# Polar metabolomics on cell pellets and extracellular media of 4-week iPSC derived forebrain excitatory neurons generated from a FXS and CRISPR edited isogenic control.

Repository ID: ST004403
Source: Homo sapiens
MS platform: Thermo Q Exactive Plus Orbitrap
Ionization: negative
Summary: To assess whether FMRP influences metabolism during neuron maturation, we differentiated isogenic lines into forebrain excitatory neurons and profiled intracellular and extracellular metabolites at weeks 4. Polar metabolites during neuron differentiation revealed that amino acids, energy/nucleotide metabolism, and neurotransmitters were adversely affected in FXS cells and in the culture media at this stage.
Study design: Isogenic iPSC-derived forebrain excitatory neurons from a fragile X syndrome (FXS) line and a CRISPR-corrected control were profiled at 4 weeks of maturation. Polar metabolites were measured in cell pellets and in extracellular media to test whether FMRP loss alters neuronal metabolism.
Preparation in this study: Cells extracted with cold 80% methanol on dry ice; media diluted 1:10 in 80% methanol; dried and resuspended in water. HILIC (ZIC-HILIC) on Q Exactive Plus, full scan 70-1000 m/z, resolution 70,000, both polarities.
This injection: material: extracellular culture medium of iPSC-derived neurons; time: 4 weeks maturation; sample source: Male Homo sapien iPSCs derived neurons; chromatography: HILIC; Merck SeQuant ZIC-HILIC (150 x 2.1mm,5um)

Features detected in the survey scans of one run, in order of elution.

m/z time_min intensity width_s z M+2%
192.077 4.63 2.0e5 19 - -
119.048 4.63 2.0e5 13 - -
164.057 4.63 2.0e5 17 - -
179.093 4.63 1.8e5 13 - -
215.105 4.63 1.8e5 23 - -
192.088 4.63 1.7e5 24 - -
139.014 4.63 1.6e5 19 - -
204.052 4.63 1.6e5 19 - -
167.045 4.63 1.5e5 11 - -
182.056 4.63 1.5e5 7 - -
194.056 4.63 1.4e5 14 - -
174.030 4.63 1.4e5 11 - -
185.057 4.63 1.3e5 6 - -
129.030 4.63 1.2e5 7 - -
166.025 4.63 1.2e5 10 - -
206.046 4.63 1.1e5 35 - -
112.998 4.63 1.1e5 9 - -
74.023 4.65 8.6e5 119 - -
94.003 4.65 8.3e5 10 - -
76.987 4.65 6.0e5 9 - -
96.008 4.65 5.5e5 23 - -
113.034 4.65 5.5e5 53 - -
73.016 4.65 5.1e5 14 - -
100.998 4.65 4.6e5 7 - -
115.014 4.65 4.6e5 7 - -
140.046 4.65 4.6e5 24 - -
137.046 4.65 3.9e5 16 - -
79.029 4.65 3.6e5 10 - -
97.003 4.65 3.0e5 11 - -
126.030 4.65 2.7e5 13 - -
168.041 4.65 2.6e5 13 - -
100.003 4.65 2.3e5 32 - -
116.034 4.65 2.0e5 30 - -
130.050 4.65 1.9e5 23 - -
85.003 4.65 1.7e5 6 - -
72.008 4.65 1.6e5 94 - -
127.014 4.65 1.6e5 14 - -
112.003 4.65 1.6e5 13 - -
103.029 4.65 1.5e5 20 - -
174.086 4.65 1.4e5 13 - -
85.039 4.65 1.4e5 9 - -
168.077 4.65 1.4e5 29 - -
195.052 4.65 1.3e5 9 - -
139.061 4.65 1.3e5 14 - -
260.079 4.65 1.2e5 4 - -
239.140 4.70 1.6e5 136 - -
181.050 4.72 3.7e5 16 - -
268.096 4.72 1.7e5 5 - -
122.054 4.72 1.6e5 26 - -
135.970 4.72 1.5e5 20 - -
224.057 4.72 1.0e5 4 - -
235.073 4.75 1.7e5 15 - -
256.121 4.75 1.1e5 10 - -
144.066 4.77 1.2e5 10 - -
139.006 4.77 1.2e5 18 - -
136.990 4.77 1.1e5 14 - -
306.058 4.77 4.3e5 13 1 3
398.087 4.77 2.0e5 4 - -
116.071 4.79 8.5e5 109 - -
265.148 4.79 4.1e5 22 1 -
279.039 4.82 8.0e5 11 1 33
165.068 4.82 6.3e5 13 - -
204.064 4.82 4.4e5 20 - -
121.028 4.82 4.0e5 16 - -
170.996 4.82 3.1e5 36 - -
326.188 4.82 1.4e5 20 - -
170.081 4.82 1.1e5 11 - -
416.098 4.82 5.9e5 25 1 2
367.107 4.82 1.3e5 14 - -
170.091 4.84 5.2e5 13 - -
538.194 4.84 3.5e5 13 - -
72.008 4.84 2.3e5 7 - -
132.867 4.84 2.0e5 10 - -
391.126 4.84 2.0e5 18 - -
339.038 4.84 1.7e5 20 - -
375.160 4.84 1.5e5 14 - -
238.128 4.84 1.5e5 17 - -
222.030 4.84 1.4e5 10 - -
249.049 4.84 1.4e5 18 - -
312.172 4.84 1.4e5 23 1 -
152.071 4.84 1.3e5 13 - -
329.151 4.84 1.2e5 9 - -
76.003 4.86 7.6e5 4 - -
94.003 4.86 7.6e5 6 - -
152.046 4.86 6.8e5 6 - -
225.089 4.86 4.8e5 3 - -
228.089 4.86 4.4e5 3 - -
98.035 4.86 4.1e5 6 - -
188.057 4.86 3.9e5 6 - -
192.066 4.86 3.6e5 11 - -
147.030 4.86 3.6e5 4 - -
151.062 4.86 3.3e5 6 - -
230.104 4.86 3.2e5 3 - -
243.100 4.86 3.1e5 3 - -
169.051 4.86 2.9e5 4 - -
141.030 4.86 2.1e5 6 - -
232.084 4.86 1.9e5 3 - -
220.084 4.86 1.7e5 7 - -
118.065 4.86 1.7e5 18 - -
207.088 4.86 1.6e5 4 - -
197.083 4.86 1.6e5 4 - -
257.116 4.86 1.5e5 3 - -
234.100 4.86 1.5e5 4 - -
282.111 4.86 1.4e5 4 - -
270.111 4.86 1.3e5 4 - -
273.111 4.86 1.2e5 4 - -
226.084 4.86 1.1e5 3 - -
239.069 4.86 1.1e5 4 - -
212.075 4.86 1.1e5 51 - -
258.100 4.86 1.1e5 4 - -
107.049 4.86 1.0e5 13 - -
164.077 4.89 7.7e5 11 - -
468.130 4.89 5.9e5 4 1 -
148.048 4.89 5.8e5 13 - -
166.075 4.89 5.0e5 13 - -
169.097 4.89 4.9e5 26 - -
164.085 4.89 4.3e5 7 - -
297.153 4.89 3.2e5 23 1 -
208.934 4.89 2.3e5 17 - -
164.089 4.89 2.0e5 8 - -
146.060 4.89 1.3e5 17 - -
385.071 4.89 1.3e5 9 - -
539.198 4.89 1.2e5 13 - -
164.060 4.91 3.6e5 11 - -
232.925 4.91 2.4e5 27 - -
135.011 4.91 2.0e5 24 - -
113.023 4.91 1.4e5 50 - -
267.066 4.93 5.0e5 16 - -
164.005 4.93 2.0e5 10 - -
294.179 4.93 1.5e5 49 1 -
102.055 4.93 1.4e5 110 - -
87.044 4.96 7.0e5 9 - -
162.055 4.96 4.0e5 16 - -
194.905 4.96 1.0e5 6 - -
346.151 4.96 9.9e4 16 - -
213.089 4.98 8.9e5 9 - -
184.062 4.98 8.8e5 7 - -
119.024 4.98 8.5e5 7 - -
114.018 4.98 8.4e5 9 - -
116.024 4.98 7.8e5 9 - -
158.046 4.98 7.8e5 7 - -
201.078 4.98 7.7e5 7 - -
96.055 4.98 7.7e5 9 - -
135.055 4.98 7.5e5 7 - -
134.071 4.98 7.5e5 9 - -
200.094 4.98 7.4e5 7 - -
150.030 4.98 7.1e5 7 - -
190.073 4.98 7.0e5 9 - -
123.019 4.98 6.9e5 7 - -
152.046 4.98 6.8e5 9 - -
161.082 4.98 6.5e5 7 - -
93.033 4.98 6.4e5 193 - -
120.019 4.98 6.2e5 9 - -
212.094 4.98 6.1e5 7 - -
191.057 4.98 6.0e5 7 - -
156.056 4.98 5.9e5 7 - -
165.077 4.98 5.8e5 6 - -
119.060 4.98 5.7e5 7 - -
166.061 4.98 5.7e5 9 - -
139.050 4.98 5.7e5 9 - -
138.030 4.98 5.3e5 9 - -
191.093 4.98 5.1e5 9 - -
147.030 4.98 4.7e5 9 - -
159.030 4.98 4.7e5 9 - -
176.082 4.98 4.7e5 7 - -
151.050 4.98 4.5e5 9 - -
169.051 4.98 4.4e5 7 - -
135.019 4.98 4.3e5 7 - -
162.078 4.98 4.2e5 7 - -
140.046 4.98 3.9e5 9 - -
142.040 4.98 3.7e5 9 - -
176.046 4.98 3.7e5 7 - -
199.062 4.98 3.7e5 9 - -
188.093 4.98 3.4e5 9 - -
182.046 4.98 3.2e5 9 - -
115.029 4.98 3.1e5 7 - -
104.024 4.98 3.0e5 7 - -
149.035 4.98 2.8e5 9 - -
218.068 4.98 2.6e5 7 - -
170.046 4.98 2.6e5 9 - -
108.032 4.98 2.4e5 7 - -
172.051 4.98 2.4e5 7 - -
189.041 4.98 2.4e5 10 - -
180.077 4.98 2.3e5 7 - -
146.024 4.98 2.1e5 31 - -
180.041 4.98 2.0e5 9 - -
187.098 4.98 2.0e5 9 - -
155.045 4.98 2.0e5 7 - -
93.045 4.98 1.7e5 10 - -
119.035 4.98 1.7e5 7 - -
215.068 4.98 1.5e5 6 - -
168.077 4.98 1.5e5 7 - -
182.056 4.98 1.4e5 9 - -
515.107 4.98 1.4e5 11 1 -
215.105 4.98 1.3e5 7 - -
181.071 4.98 1.2e5 30 - -
225.089 5.01 8.7e5 4 1 13
210.078 5.01 8.7e5 7 - -
185.082 5.01 8.7e5 7 - -
121.028 5.01 7.7e5 30 - -
